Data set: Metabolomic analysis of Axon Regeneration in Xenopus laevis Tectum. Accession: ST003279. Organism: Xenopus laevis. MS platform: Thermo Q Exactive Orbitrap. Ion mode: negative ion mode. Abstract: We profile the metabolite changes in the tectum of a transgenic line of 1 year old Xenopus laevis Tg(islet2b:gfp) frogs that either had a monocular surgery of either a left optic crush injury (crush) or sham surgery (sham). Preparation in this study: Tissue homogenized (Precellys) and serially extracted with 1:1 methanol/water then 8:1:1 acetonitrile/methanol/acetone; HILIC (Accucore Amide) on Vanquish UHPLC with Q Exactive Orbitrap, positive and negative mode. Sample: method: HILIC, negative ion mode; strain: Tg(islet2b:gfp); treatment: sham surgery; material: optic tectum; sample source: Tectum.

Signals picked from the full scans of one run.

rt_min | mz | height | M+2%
1.27 | 187.860 | 4.1e4 | -
1.27 | 245.947 | 5.1e3 | -
1.29 | 68.994 | 3.7e4 | -
1.29 | 189.892 | 3.5e3 | -
1.30 | 102.956 | 7.9e3 | -
1.30 | 212.882 | 2.2e3 | -
1.32 | 138.859 | 5.6e4 | -
1.32 | 190.928 | 4.9e4 | -
1.32 | 137.008 | 2.5e4 | -
1.32 | 146.938 | 1.0e4 | -
1.32 | 182.896 | 9.6e3 | -
1.32 | 196.947 | 8.4e3 | -
1.32 | 132.864 | 6.0e3 | -
1.32 | 258.916 | 5.4e3 | -
1.32 | 160.867 | 4.7e3 | -
1.32 | 128.877 | 4.5e3 | -
1.32 | 993.517 | 1.8e3 | -
1.34 | 167.836 | 3.0e4 | -
1.34 | 177.865 | 2.9e4 | -
1.34 | 312.731 | 5.4e3 | -
1.34 | 314.729 | 3.6e3 | -
1.34 | 310.734 | 3.1e3 | -
1.34 | 196.852 | 3.0e3 | -
1.34 | 255.882 | 2.7e3 | -
1.34 | 267.748 | 1.9e3 | -
1.41 | 187.860 | 2.7e4 | -
1.41 | 224.803 | 7.4e3 | -
1.44 | 148.006 | 5.0e4 | -
1.44 | 159.869 | 4.8e4 | -
1.44 | 172.867 | 4.7e4 | -
1.44 | 142.896 | 4.5e4 | -
1.44 | 191.000 | 4.4e4 | -
1.44 | 105.959 | 4.4e4 | -
1.44 | 68.994 | 4.2e4 | -
1.44 | 128.959 | 4.1e4 | -
1.44 | 180.972 | 3.9e4 | -
1.44 | 391.189 | 3.9e4 | -
1.44 | 135.970 | 3.9e4 | -
1.44 | 138.005 | 3.6e4 | -
1.44 | 173.084 | 3.5e4 | -
1.44 | 166.832 | 3.1e4 | -
1.44 | 178.815 | 3.1e4 | -
1.44 | 309.958 | 3.0e4 | -
1.44 | 132.869 | 2.9e4 | -
1.44 | 259.816 | 2.6e4 | -
1.44 | 248.961 | 2.5e4 | -
1.44 | 383.157 | 2.5e4 | -
1.44 | 194.988 | 2.4e4 | -
1.44 | 125.899 | 2.4e4 | -
1.44 | 203.799 | 2.4e4 | -
1.44 | 186.001 | 2.4e4 | -
1.44 | 132.869 | 2.3e4 | -
1.44 | 231.932 | 2.3e4 | -
1.44 | 176.817 | 2.3e4 | -
1.44 | 235.926 | 2.2e4 | -
1.44 | 345.184 | 2.0e4 | -
1.44 | 189.931 | 2.0e4 | -
1.44 | 126.880 | 1.9e4 | -
1.44 | 125.898 | 1.9e4 | -
1.44 | 220.814 | 1.8e4 | -
1.44 | 258.047 | 1.8e4 | -
1.44 | 191.855 | 1.7e4 | -
1.44 | 107.993 | 1.7e4 | -
1.44 | 185.865 | 1.6e4 | -
1.44 | 218.817 | 1.6e4 | -
1.44 | 443.679 | 1.5e4 | -
1.44 | 190.004 | 1.4e4 | -
1.44 | 232.109 | 1.4e4 | -
1.44 | 116.927 | 1.3e4 | -
1.44 | 152.925 | 1.3e4 | -
1.44 | 260.141 | 1.3e4 | -
1.44 | 258.916 | 1.3e4 | -
1.44 | 192.928 | 1.2e4 | -
1.44 | 129.975 | 1.2e4 | -
1.44 | 264.935 | 1.2e4 | -
1.44 | 316.948 | 1.2e4 | -
1.44 | 437.688 | 1.1e4 | -
1.44 | 169.873 | 1.1e4 | -
1.44 | 179.902 | 1.1e4 | -
1.44 | 102.956 | 1.0e4 | -
1.44 | 214.880 | 1.0e4 | -
1.44 | 225.897 | 9.9e3 | -
1.44 | 241.758 | 9.9e3 | -
1.44 | 196.946 | 9.8e3 | -
1.44 | 226.801 | 9.7e3 | -
1.44 | 268.061 | 9.4e3 | -
1.44 | 188.933 | 8.9e3 | -
1.44 | 108.934 | 8.7e3 | -
1.44 | 326.830 | 8.7e3 | -
1.44 | 215.868 | 8.7e3 | -
1.44 | 325.185 | 8.4e3 | -
1.44 | 161.849 | 8.3e3 | -
1.44 | 263.115 | 8.2e3 | -
1.44 | 177.844 | 8.0e3 | -
1.44 | 321.103 | 8.0e3 | -
1.44 | 209.061 | 7.7e3 | -
1.44 | 234.761 | 7.6e3 | -
1.44 | 159.844 | 7.6e3 | -
1.44 | 387.078 | 7.6e3 | -
1.44 | 245.947 | 7.4e3 | -
